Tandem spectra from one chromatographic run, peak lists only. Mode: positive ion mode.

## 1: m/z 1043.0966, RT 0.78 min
strong (>30%): 122.0820 922.0075 368.2175 105.0705 122.0990 105.0297 923.0283 882.1246 908.5658 789.9677 924.0300 374.1225 922.2169 430.6730 74.8980 99.8510 749.8339 314.1135 237.0859
medium (5-30%): 662.8046 958.8811 522.9516

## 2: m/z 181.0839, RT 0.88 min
strong (>30%): 119.0492 165.0564 137.0845 136.0790 135.0501 96.0416 111.0575 154.0813 141.9560 107.0917
medium (5-30%): 146.1758 166.0372 159.9672 133.9768

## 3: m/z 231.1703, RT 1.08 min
strong (>30%): 231.1737 229.1516 183.1081 116.0708 229.2211 213.1537 105.0726 132.1036
medium (5-30%): 133.0133 115.0892 229.1104 214.1865 109.8423 109.9863

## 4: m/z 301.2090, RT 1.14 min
strong (>30%): 111.1121 286.1302 202.9884 232.1320 285.2724 157.1301 237.1260 203.1104 299.1216 258.0565 227.1675 226.9636 299.1698 271.2595

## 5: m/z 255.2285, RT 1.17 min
strong (>30%): 237.2191 166.0845 207.1124 126.9663 86.0301 153.1710 181.1620 236.9449 163.1482 115.0678 154.0813 219.2125 149.1263 203.9452 182.1599 219.9277 241.2379 253.1158 125.1317 185.1620 213.0026 217.2030

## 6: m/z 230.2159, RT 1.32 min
strong (>30%): 164.9287 184.1209 116.0714 175.1190 116.9264 118.0907 115.0487 99.8689 124.9182 183.1118 184.2127
medium (5-30%): 219.1022

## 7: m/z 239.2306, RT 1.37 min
strong (>30%): 237.1257 183.0933 219.9248 95.0844 121.0972 205.1607 197.1611 220.1787 184.1100 223.1003 219.9484
medium (5-30%): 215.0495 75.9125

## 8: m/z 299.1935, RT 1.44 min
strong (>30%): 257.2430 152.0203 224.1626 299.1948 239.2387 189.0494 297.1282 297.2426 261.0544
medium (5-30%): 241.1388 123.1160 153.1241 153.0576 258.0787 169.0435 259.2599 261.1380 189.0248

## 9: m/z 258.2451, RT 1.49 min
strong (>30%): 132.1081 152.1087 198.9200 239.2327 209.0330 220.0399 234.0098 243.2328 159.1222 242.2157 244.1179 244.1555 164.1499 223.0497 223.1686 212.0712 75.9402
medium (5-30%): 178.1582 254.0691

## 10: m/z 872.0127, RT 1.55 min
strong (>30%): 872.0213 773.4131 455.0513 195.1013 205.1008 844.0097 443.9663 473.9543 763.7186 767.0278 782.0385
medium (5-30%): 323.2300 694.1093 764.3183 83.8965 346.8663

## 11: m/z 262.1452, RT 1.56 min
strong (>30%): 244.1190 198.1129 133.1074 132.1028 131.0511 130.0495 160.8316 157.0752 182.2325 245.1207
medium (5-30%): 199.1166 120.0809 218.0722 245.0864 204.0504 226.1847 216.0986 260.1518 189.1728 215.1488 170.1270 224.1420

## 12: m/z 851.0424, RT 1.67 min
strong (>30%): 321.0042 724.9618 809.0223 534.2258 730.6479 245.9404 808.0025 739.9684 543.9574 236.9600 319.9334 809.0057 851.0372 299.9343 563.9697 808.1046 808.9899 432.9554 451.9991 693.9828 702.9828 636.9492

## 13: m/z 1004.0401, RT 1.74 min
strong (>30%): 943.9923 904.7537 922.0107 755.5395 814.8121 798.0093 471.7857 363.0946 492.7821 957.9439 892.5525 1001.3480 943.8771 733.6641 945.0018 543.2295 606.9225 720.3769 945.6144
medium (5-30%): 181.9182 638.2210 949.3024

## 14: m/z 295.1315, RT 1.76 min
strong (>30%): 120.0808 279.1704 104.0569 231.0900 271.1612 167.0836 256.2437 236.9050 277.1208 239.2358 219.2110
medium (5-30%): 237.2268 222.1232 127.1053 166.0808 211.0218

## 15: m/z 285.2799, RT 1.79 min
strong (>30%): 283.1312 257.2451 152.0253 259.1127 239.0881 106.0049 149.1312 283.2657
medium (5-30%): 170.1945 223.0794 283.1920 153.1291

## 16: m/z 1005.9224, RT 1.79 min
strong (>30%): 944.0060 945.0016 658.7421 383.0249 594.4158 875.1685
medium (5-30%): 376.0264 747.8837 252.1408 575.0214 216.9303 944.6294 655.6399 718.1672 821.0964 508.7575 922.0204 850.0742 789.9561 636.7286 582.0777

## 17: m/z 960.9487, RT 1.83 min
strong (>30%): 957.9937 579.2052 863.6666 903.4854 940.9936 944.0916 927.1310 317.9594 690.8112 958.5297 894.4865 434.2904 512.3419 872.0569 959.0044 922.0052 695.3264 916.2247 943.9876 737.0053 743.8887 755.0913

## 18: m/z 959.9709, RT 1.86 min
strong (>30%): 959.9699 646.8329 658.9517 957.9730 372.9568
medium (5-30%): 663.9219 883.1058 308.1907 917.4659 958.0128 825.9670 599.1517 648.6920 921.9869 645.1636 431.8962 935.4153 463.1195 705.6878 867.7480 863.8594
weak (<5%): 914.8514

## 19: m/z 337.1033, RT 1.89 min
strong (>30%): 337.1013 280.1289 335.1278 181.9799
medium (5-30%): 286.0594
weak (<5%): 319.0248

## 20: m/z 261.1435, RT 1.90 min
strong (>30%): 261.1442 244.1135 132.1031 259.1190 199.1052 247.1282 160.9046 121.0861 197.1302 245.0550 213.0780 158.0819 221.0743 130.0504
medium (5-30%): 241.1080 245.0924 215.1370 223.2071 245.1174

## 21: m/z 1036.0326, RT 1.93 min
strong (>30%): 943.9899 945.0067 266.8943 813.6758 794.1061 471.0077 946.8996 601.0380 418.8265 944.9568
medium (5-30%): 641.8511 825.3387 164.9132 814.3686 929.0097 115.0357 872.0090 184.0963 949.4626 945.9750 977.3587 301.2075

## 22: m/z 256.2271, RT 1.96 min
strong (>30%): 216.9214 95.0494 215.1896 149.1336 167.1392 139.1140 237.2167 219.2051 235.9409 135.1080 220.0014

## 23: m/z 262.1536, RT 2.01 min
strong (>30%): 244.1163 132.1019 205.0952 114.0517 130.8826 198.1176 246.1376 185.0483 125.0650 107.0856 215.1430 223.0320 199.1139 241.0959 245.9659 116.0649 243.1274 128.0654
medium (5-30%): 135.0549 246.1002 222.1263 244.1495

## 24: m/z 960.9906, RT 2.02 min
strong (>30%): 334.8983 297.1353 755.4631 770.2723 227.0746 299.1250 748.2866 693.9467 817.5871 688.4211 800.5866 957.9564 643.7236 748.9781 943.9690 602.9185 912.2706
medium (5-30%): 921.9565 942.3370 489.1968 863.6078 728.4659

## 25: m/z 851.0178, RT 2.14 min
strong (>30%): 807.9932 151.0110 743.4161 202.9657 841.5652 210.9162 337.0725 482.9832 451.9697 171.9986 330.9906 594.0228 205.0637 325.2296 442.9601 655.9761
medium (5-30%): 523.9530 718.0870 372.9874 804.1606 564.3992 546.1791

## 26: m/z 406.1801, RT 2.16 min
strong (>30%): 298.1516 388.1786 399.0185 403.0320 388.6709 110.0718 369.8000 231.1686 120.0830 404.2716 194.1987 404.2227 334.1737 301.1247
medium (5-30%): 242.1506 403.2854 404.1436 280.1255 373.1296 193.1102 236.1091 254.1452

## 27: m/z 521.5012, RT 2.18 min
strong (>30%): 518.7017 515.8751 320.0138 486.2516 515.8073 489.5006 333.0250 232.1137 507.5102 240.1016 419.1933 498.4757 511.0090 515.3870 512.7156 510.1950 519.2075 170.1373 224.8963 480.5106 516.1961 282.0609

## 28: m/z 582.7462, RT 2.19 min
strong (>30%): 582.7444 568.1032
medium (5-30%): 524.1174 580.0089 579.2819 579.5167 417.1383 571.4620 285.1145 567.3065 580.0582 204.9128 559.8695 571.7000 574.2440 438.8774 508.2506 573.6384 280.1458 580.2931 483.1667 548.8666

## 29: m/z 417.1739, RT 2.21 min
strong (>30%): 417.1711 381.2704 166.1655
medium (5-30%): 381.6747 232.1321 288.1877 126.0552 375.1702 313.2040 119.0515 403.1841 394.1673 415.2705 270.1135 247.1315 378.1363 222.0491 303.1943 408.2072 317.1153 349.0642 191.1461

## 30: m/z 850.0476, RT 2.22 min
strong (>30%): 807.9993 850.0436 836.2047 403.1282 753.2002 676.0056 583.9810 107.1350 382.3749 543.9583 754.2985 405.0847 846.6485 847.0887 848.3520 463.9980 649.9194 136.0675 438.1730 727.5525 627.9604 298.8911

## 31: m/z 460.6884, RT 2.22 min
strong (>30%): 460.6920 393.6933 416.6913 299.8105 449.2112 457.7471 331.1577 230.1079
medium (5-30%): 438.7439 458.6886 458.7227 110.0740 281.1727 367.0802 458.2145 329.1972 332.1650 372.0925 144.1305 229.1096 268.8197 383.1420

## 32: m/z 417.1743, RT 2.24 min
strong (>30%): 417.1728
medium (5-30%): 414.7227 355.8229 225.1201 235.1008 381.2155 377.1655 110.0723 187.0706 386.1432 399.2568 408.1584 274.1153 369.2335 361.7038 189.0932 229.1093 378.8797 305.2346 296.1477 408.6772 306.0663

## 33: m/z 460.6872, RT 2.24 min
strong (>30%): 460.6917
medium (5-30%): 401.8859 458.9609 245.0799 110.0697 449.9745 273.1573 452.4537 457.5464 442.1560 458.7648 227.1853 272.1286 310.1572 316.1339 367.2170 185.0833 196.1450 384.2175 312.1126 368.6983 390.6894

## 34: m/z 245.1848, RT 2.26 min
strong (>30%): 245.1866 197.1314 153.8613 185.0805 243.1146 144.1015 142.8857 243.2232 196.1227 199.1725 202.0620 203.9364
medium (5-30%): 207.9838 186.9182 243.1394 209.9344

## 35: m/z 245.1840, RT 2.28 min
strong (>30%): 245.1879 197.1275 227.1375
medium (5-30%): 198.1376 210.1423 147.0313 243.1329 132.0966 135.0501 151.0697 243.0931 205.0437 159.9493 214.1514 179.1824
weak (<5%): 187.8146

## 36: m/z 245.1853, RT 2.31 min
strong (>30%): 245.1873 227.1795 237.0919 225.2248
medium (5-30%): 232.0774 187.0968 229.2180 204.0348 243.1786 229.1065 236.0878 129.1012 205.0409 220.0959 222.1558 128.0653 188.0739 177.0998 211.0377 113.0654 151.0942 228.0924

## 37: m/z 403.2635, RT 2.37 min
strong (>30%): 403.2657 123.9567 335.7729 345.1741 121.0664 143.1167 214.1103
medium (5-30%): 307.1432 186.1164 287.1714 396.6802 203.1415 285.1176 387.2001 401.2128 254.1515 289.0835 401.2974 189.1261 255.0439 226.1307 320.8047

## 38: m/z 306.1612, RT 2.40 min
strong (>30%): 109.0676 306.1614 268.0694 90.9992 248.9305 201.1211 205.0973 260.1483 155.0635 188.0765 281.0790 100.0439 237.1561 223.1030 287.1427 254.1134 220.8967 259.0965 288.1367 146.0555 299.2108 191.0992

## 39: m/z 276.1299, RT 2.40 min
strong (>30%): 202.0887 205.1004 118.0631 119.0622 158.0719 128.0494 203.0904 146.0627 259.0965 131.0647 166.0833 206.1052 261.1219 127.0514 253.1624 122.0583 170.0594
medium (5-30%): 157.0900 232.1561 230.1257 191.0056 216.1862

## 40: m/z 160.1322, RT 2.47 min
strong (>30%): 160.1358 158.1175 143.0747
medium (5-30%): 141.9525 114.1325 140.9512 97.0978 114.0879 158.0646 103.9332
weak (<5%): 99.9843

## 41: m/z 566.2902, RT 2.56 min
strong (>30%): 566.2892 564.5739 523.2651 564.0444 525.5120 208.1016 491.4220 563.7797 249.0875 175.1266 156.0789 537.9539 423.7163 561.0615 519.2165 554.8788 279.1104 160.0877 564.2806 236.0479 263.0875 276.1358

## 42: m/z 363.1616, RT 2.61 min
strong (>30%): 363.1620
medium (5-30%): 235.1406 289.1918 347.6523 171.1461 151.8044 243.1458 198.1235 180.0706 248.1524 361.2328 98.0966 110.0718 355.8419 247.1457 167.0723 247.1720 185.1683 133.0729 249.1253 123.0829 132.1012

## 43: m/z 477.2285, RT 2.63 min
strong (>30%): 477.2322 443.5411
medium (5-30%): 432.2727 475.2463 443.5135 245.1773 354.7054 437.8605 474.2947 452.5455 280.1290 184.1451 466.7028 386.7814 339.2063 470.5028 474.9166 173.0941 337.0471 405.7498 448.6924 456.9042

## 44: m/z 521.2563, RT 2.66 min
strong (>30%): 521.2542
medium (5-30%): 517.8893 507.5150 517.9890 519.7344 495.8802 506.2465 437.1448 476.2539 239.0022 294.1822 435.2286 421.2012 166.1067 251.1055 304.1617 512.6171 416.2732 519.2536 511.5227 374.3768 504.3145

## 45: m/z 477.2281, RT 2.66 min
strong (>30%): 477.2302
medium (5-30%): 475.0872 446.7261 474.8563 469.4893 393.7252 474.2493 474.7150 373.1993 417.7323 447.7573 465.2253 235.1440 439.1487 159.0897 435.2286 161.9999 475.1860 195.0820 359.1992 254.1804 409.2053

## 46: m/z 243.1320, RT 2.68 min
strong (>30%): 197.1269 243.1340 132.0985
medium (5-30%): 214.0293 198.0369 224.1215 124.9226 200.0361 144.1000 198.1358 208.1420 182.1170 219.2023 197.8969 228.1166 144.0230 169.1162 241.1391 224.0914 129.0606 225.1085 227.1707

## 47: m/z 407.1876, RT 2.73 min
strong (>30%): 407.1885
medium (5-30%): 392.8682 367.4462 136.0696 388.1721 345.2038 393.8788 255.1362 347.1665 158.0970 212.1001 404.1837 405.2064 301.1628 299.1216 392.1900 393.2155 369.0388 387.0945 400.2321 135.9676 258.0757

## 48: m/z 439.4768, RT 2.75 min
strong (>30%): 437.2347
medium (5-30%): 430.7220 409.0035 424.7209 320.2454 420.9597 434.9617 408.7138 397.9022 393.2312 408.2632 424.2273 381.1925 138.0620 434.4810 439.4828 415.2460 200.0726 430.9619

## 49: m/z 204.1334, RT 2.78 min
strong (>30%): 158.1156
medium (5-30%): 129.9484 120.0765 115.0703 188.9867 202.0481 169.1187

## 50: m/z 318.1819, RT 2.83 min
strong (>30%): 132.0788 318.1787 301.1557 159.0909 205.0953 157.1649 141.0929 188.0902 188.0711 142.0691 117.0554 130.0618 185.1324 143.0143
medium (5-30%): 206.1034 270.0413 302.1568 157.1301 160.1003 273.1672 128.0449 203.1131

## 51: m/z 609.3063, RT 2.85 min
strong (>30%): 609.3074
medium (5-30%): 589.7087 607.0403 600.6188 605.8248 300.1241 603.6077 501.7428 357.2137 602.0684 545.7421 585.5498 582.7598 405.2007 91.8938 459.1958 607.3129 606.8295 607.3591 607.7960 424.2043 509.7638

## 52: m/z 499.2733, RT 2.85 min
strong (>30%): 499.2750
medium (5-30%): 228.0954 133.0892 287.1483 487.2178 367.2173 466.9995 228.0714 490.2714 243.1304 185.1701 378.1482 214.0962 411.2229 497.2372 496.0157 441.8383 442.4536 492.7866 257.1386 260.1582 173.0870

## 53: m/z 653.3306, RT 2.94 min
strong (>30%): 653.3319
medium (5-30%): 650.3457 651.1276 621.2648 558.1566 650.8483 479.8698 518.5596 569.4797 646.5295 357.1537 107.0485 152.8929 651.2369 351.1273 475.0555 495.1844 312.1552 649.3311
weak (<5%): 97.0272 325.1580 353.1853

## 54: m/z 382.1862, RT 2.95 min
strong (>30%): 382.1899 249.1204 215.1344 221.1396 306.1607 271.1580
medium (5-30%): 323.1549 135.0826 355.1855 369.1881 364.2030 380.2801 251.0833 285.1481 188.0985 165.0591 342.1894 291.1449 189.0469 197.1268 217.1474 243.0467

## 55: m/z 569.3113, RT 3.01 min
strong (>30%): 569.3138
medium (5-30%): 567.3046 567.8040 537.2620 567.6014 406.1507 513.7527 514.8812 551.2843 294.1853 567.0313 557.1036 212.0074 566.8086 106.0479 566.8654 468.2433 490.2229 566.2770 421.2048 508.9281 425.1968

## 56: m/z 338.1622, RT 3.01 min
strong (>30%): 338.1595
medium (5-30%): 205.1036 299.0871 143.1205 187.0898 166.0884 327.2247 130.0505 283.1518 293.0973 315.6779 331.2151 309.2083 171.1187 272.3259 322.1323 336.1349 315.1441 230.1530 295.1829 137.0606 191.1158

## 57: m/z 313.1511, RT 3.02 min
strong (>30%): 120.0804 188.1039 263.1555 137.0629 121.0886 207.0579 166.0834 250.9223 293.1949
medium (5-30%): 133.0867 271.2668 292.0590 103.0513 311.2380 311.1537 122.0649 287.1512 150.0416 186.0893 311.1818 149.0583 225.0934

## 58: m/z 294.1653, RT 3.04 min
strong (>30%): 100.0499 163.0832 208.1333 283.1685 235.1407 175.0919 274.1134 294.1614 292.0080 292.1871 253.1404 122.0649 232.0714 195.1235 171.0967 181.0843 119.0449 143.1072 215.0933 273.1279 292.1202 256.1067

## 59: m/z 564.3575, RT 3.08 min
strong (>30%): 564.3583
medium (5-30%): 547.3309 548.3471 544.3361 431.1894 561.0098 265.1631 466.2172 521.3189 562.3635 560.8872 558.0297 338.2028 128.9724 537.0777 545.4820 356.1351 197.1053 303.1800 354.2184 389.1964 510.7800

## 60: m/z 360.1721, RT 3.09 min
strong (>30%): 360.1755
medium (5-30%): 227.1740 210.1194 351.6925 79.8786 233.0670 175.1005 277.0497 109.0677 357.6918 358.2189 76.8972 241.1298 330.1332 230.1079 261.1544 133.0799 218.0987 143.0716 177.1158 220.2762 358.6674

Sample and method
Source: Homo sapiens
Mass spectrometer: maXis
Preparation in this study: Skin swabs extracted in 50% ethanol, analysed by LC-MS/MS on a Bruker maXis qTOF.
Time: day 10
Material: facial skin swab
Project: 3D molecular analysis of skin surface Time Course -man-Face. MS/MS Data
